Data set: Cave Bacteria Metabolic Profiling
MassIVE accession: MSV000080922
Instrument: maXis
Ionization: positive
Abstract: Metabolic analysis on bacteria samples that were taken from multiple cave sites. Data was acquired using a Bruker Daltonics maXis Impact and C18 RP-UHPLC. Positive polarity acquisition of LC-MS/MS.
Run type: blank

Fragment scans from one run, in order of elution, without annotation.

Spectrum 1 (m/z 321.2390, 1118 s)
136.1389	97
140.0057	107
140.0515	83
149.1302	120
186.0056	216
201.0211	135
215.9847	128
217.1592	102
227.9838	212
230.0001	186
230.9842	124
245.9949	326
248.0111	121
260.0098	687
278.0211	639
290.0220	469
308.0323	999
309.0374	86

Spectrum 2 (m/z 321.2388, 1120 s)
59.9495	91
108.0161	84
109.1034	80
186.0068	118
193.1066	80
201.0148	98
215.0280	97
227.9819	169
230.0007	117
231.0332	94
245.9955	235
260.0125	658
261.0011	87
278.0204	729
279.0182	100
290.0227	519
308.0324	999
321.2390	109

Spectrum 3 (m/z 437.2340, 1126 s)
126.9816	59
130.0802	52
172.0940	58
184.8911	118
207.1308	77
241.1701	58
294.0986	62
297.2397	119
323.2911	66
332.3062	52
333.3143	53
335.3352	54
389.7180	63
391.2500	60
392.3753	62
401.3325	62
418.2116	74
437.2343	999

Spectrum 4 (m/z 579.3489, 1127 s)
159.0818	95
172.0937	86
172.1107	130
184.9844	82
214.0838	98
223.8061	100
241.0374	85
277.2116	85
301.1407	125
302.9559	83
324.8979	95
343.2083	142
361.2732	85
377.2542	89
411.2932	94
443.1458	88
563.7389	86
579.3487	999

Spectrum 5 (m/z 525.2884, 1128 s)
162.9891	61
177.0154	61
217.0860	66
230.0885	60
249.1845	77
252.1680	61
252.8819	60
268.3053	59
281.1573	62
288.0114	74
320.8616	58
345.1909	62
383.2389	62
457.3426	60
481.3795	57
522.6089	66
523.2687	109
525.2883	999

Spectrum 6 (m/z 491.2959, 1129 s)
137.0683	133
151.1087	103
155.0362	93
172.0951	168
194.1162	109
211.0340	97
211.2015	89
244.8420	92
255.0296	85
279.1942	139
304.2408	79
335.2222	93
349.2765	87
351.2436	169
377.3043	98
389.2276	84
489.3901	188
491.2998	999

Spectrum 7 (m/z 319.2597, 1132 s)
101.0561	71
136.0346	73
167.0167	76
186.0078	186
198.9726	82
215.0373	109
227.9829	86
230.0032	105
230.9868	72
248.0147	84
260.0093	537
275.1370	68
278.0201	599
279.9986	73
290.0217	417
302.0673	75
308.0307	999
308.1017	71

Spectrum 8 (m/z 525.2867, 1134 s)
111.1184	91
119.0848	97
135.1158	72
173.0995	88
180.0620	87
184.8926	71
240.2666	73
252.8734	155
298.1593	85
350.0350	90
437.3653	76
438.3594	76
502.1494	112
519.0737	72
523.2668	131
523.3531	152
523.5995	77
525.2878	999

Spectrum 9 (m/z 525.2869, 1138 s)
142.9744	52
148.9820	65
164.9261	51
172.0963	113
184.8882	149
199.0942	59
254.1006	52
279.2376	57
300.0705	61
310.1673	52
364.3781	54
399.2010	54
416.3277	52
447.6600	55
522.5909	51
523.2609	87
523.6013	60
525.2863	999

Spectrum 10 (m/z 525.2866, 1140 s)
163.0299	95
184.8871	146
205.0393	76
217.0863	72
252.8730	133
259.8491	72
271.1949	74
278.1957	73
320.8705	102
352.2963	83
372.2023	76
387.2423	77
460.1613	76
467.3962	91
522.5908	110
523.2747	79
523.3535	74
525.2886	999

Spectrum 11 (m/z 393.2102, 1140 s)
102.0638	119
109.0620	94
134.0926	106
149.0250	175
156.9829	89
157.9258	128
181.1574	91
184.8900	164
191.0242	94
194.0805	104
207.1193	96
233.1837	91
235.2402	130
252.0958	120
254.1007	114
256.1581	119
269.0912	109
393.2075	999

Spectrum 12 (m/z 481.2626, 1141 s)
141.0298	69
148.9323	54
149.0196	62
173.0683	53
184.8903	130
188.1099	65
198.9906	65
213.1215	54
225.8421	57
250.1617	60
254.1008	81
307.3105	56
398.1813	53
407.2683	58
426.2545	57
435.2674	55
477.2633	62
481.2622	999

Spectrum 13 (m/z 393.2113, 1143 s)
95.0805	94
95.0979	124
134.0932	103
137.0383	106
149.0247	120
172.0932	94
188.0960	103
209.2076	101
231.1696	122
238.0934	106
254.0977	112
255.0682	120
286.1561	136
307.1399	117
329.1689	94
391.2854	197
391.3042	115
393.2100	999

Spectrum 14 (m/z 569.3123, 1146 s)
158.9655	316
158.9843	72
159.0871	77
160.9655	74
184.8923	100
185.8888	67
210.9593	68
226.9489	194
247.2433	67
315.1905	68
373.2387	77
403.2349	83
429.2970	71
464.0591	72
499.3033	81
522.1949	92
567.3101	79
569.3148	999

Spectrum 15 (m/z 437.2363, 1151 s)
104.9944	85
133.1018	71
149.0221	82
163.1493	87
182.8981	73
184.8859	142
184.9118	75
252.8713	73
273.1530	87
290.1818	74
301.8434	73
351.1877	82
358.9050	79
361.1832	74
411.7456	71
413.6880	81
435.3769	99
437.2358	999

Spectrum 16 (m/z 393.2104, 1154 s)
109.0974	76
149.0249	123
163.1570	95
169.0000	72
169.0853	68
172.0969	81
174.9826	80
184.8862	83
184.9810	71
205.0452	80
230.1403	90
250.1933	92
293.2067	83
309.1394	69
347.2593	68
391.2744	90
391.3169	79
393.2111	999

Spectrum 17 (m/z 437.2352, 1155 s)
109.1022	69
128.9584	66
158.9969	54
163.0021	52
165.0719	73
172.0969	80
184.8860	120
185.8981	73
186.1139	59
213.0403	52
228.1333	53
229.0800	57
273.8137	52
294.2117	57
301.2842	62
302.1543	80
425.1023	53
437.2372	999

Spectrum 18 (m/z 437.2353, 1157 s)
121.0977	74
135.1183	85
140.9991	85
148.9825	65
149.0196	79
149.1313	75
153.1021	62
158.9617	83
184.8896	158
186.9010	90
193.0821	96
203.9053	66
204.1381	65
252.7654	66
308.8143	65
317.8428	71
378.1819	71
437.2354	999

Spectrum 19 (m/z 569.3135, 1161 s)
151.1478	120
158.0755	113
172.0914	98
226.9485	101
231.0877	109
242.8474	101
254.1069	100
256.2566	131
257.0081	107
268.8853	105
297.9531	113
303.0909	105
310.8573	111
327.7778	128
399.8922	101
441.2065	101
480.3684	118
569.3163	999

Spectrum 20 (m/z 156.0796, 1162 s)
100.0873	95
117.0566	78
128.0591	144
156.0796	999

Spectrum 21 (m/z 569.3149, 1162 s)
117.9616	107
128.9492	89
184.8903	148
206.8964	85
226.8939	87
226.9531	118
233.9735	106
242.8432	81
304.8689	113
334.9969	79
336.9243	81
342.7838	118
347.2958	82
363.9382	78
383.9244	79
430.4340	85
475.8310	82
569.3110	999

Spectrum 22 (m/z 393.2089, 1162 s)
77.8892	99
123.0434	106
124.1595	106
139.1076	88
143.0029	88
149.0259	166
173.0132	83
173.0943	91
176.9957	104
180.0460	86
184.8868	109
198.8643	115
269.1462	135
305.1675	107
309.1284	85
313.1748	115
350.2917	88
393.2089	999

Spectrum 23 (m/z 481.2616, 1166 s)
90.9796	54
130.0827	58
184.8888	123
186.1080	50
200.8653	58
204.8743	71
226.0751	57
248.0127	50
250.8790	49
254.1011	102
273.1528	51
313.1609	45
338.8172	46
346.7924	47
417.3832	57
467.3619	60
478.3408	52
481.2622	999

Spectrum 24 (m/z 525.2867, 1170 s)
121.1085	81
130.0826	76
152.0682	83
164.9338	97
172.0941	83
175.1481	91
184.8907	113
185.1116	87
217.9510	86
224.8840	77
299.7573	80
301.1458	90
315.1831	91
320.8619	84
399.1494	97
470.8619	90
482.2831	87
525.2866	999

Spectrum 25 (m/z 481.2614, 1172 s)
162.9917	69
186.1070	69
190.8511	61
193.0128	89
204.9139	65
212.0952	76
213.1038	74
243.8882	64
254.0962	103
263.1856	58
300.2702	61
316.9924	72
338.7729	69
400.6956	61
420.7970	62
433.2924	64
479.2437	80
481.2607	999

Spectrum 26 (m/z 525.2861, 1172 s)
155.0066	95
184.8853	222
201.9568	95
209.9987	87
240.0786	96
241.1331	89
244.1614	87
275.0284	83
282.9568	83
301.1376	86
305.0702	90
307.0698	86
373.7568	81
379.2066	84
405.8410	81
421.7108	89
442.7903	86
525.2881	999

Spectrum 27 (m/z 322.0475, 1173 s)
140.0000	109
184.8900	131
185.9890	140
201.0146	117
215.0367	129
227.9866	307
230.0020	270
233.0434	115
240.8402	110
245.9953	342
248.0117	243
258.8727	112
260.0107	822
261.0040	219
278.0218	857
290.0202	704
308.0334	999
322.0460	644

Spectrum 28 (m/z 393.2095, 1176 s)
145.8962	101
149.0189	215
151.0308	111
173.0150	157
189.0022	138
201.0457	100
221.9369	100
243.0758	119
245.0478	124
250.1272	111
260.1345	120
278.1528	109
311.1709	122
331.2459	138
362.0941	122
365.1928	111
391.1995	100
393.2108	999

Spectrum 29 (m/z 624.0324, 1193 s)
289.9431	13
329.9588	14
331.9543	33
351.9582	15
352.9485	13
353.9583	16
393.9713	33
413.9742	18
415.9709	18
455.9865	19
475.9936	38
477.9889	53
478.9933	14
540.0053	148
541.0062	21
558.0143	51
622.0293	999
624.0345	29

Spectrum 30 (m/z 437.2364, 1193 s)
100.9578	93
218.8713	100
248.9055	241
255.1378	88
281.8845	110
298.8701	118
313.8047	94
321.8489	97
327.0082	93
327.9578	93
335.3426	95
337.2125	93
352.7838	91
361.2790	90
372.8120	95
381.1717	94
393.9599	107
437.2353	999

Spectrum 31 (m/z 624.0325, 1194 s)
125.9909	13
287.9444	11
289.9410	17
291.9387	13
331.9528	25
351.9600	24
353.9606	14
393.9721	30
413.9774	13
415.9697	22
455.9875	22
475.9927	31
477.9899	60
540.0043	103
541.0084	26
558.0172	44
622.0293	999
624.0341	25

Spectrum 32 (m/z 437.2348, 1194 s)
150.9646	133
200.9764	110
212.0517	117
219.9038	115
230.0192	110
254.8520	110
257.3076	115
304.9868	112
305.0874	115
325.2598	110
326.1818	126
341.2381	169
347.3549	112
362.2800	157
374.7988	122
389.0355	112
412.3420	114
437.2371	999
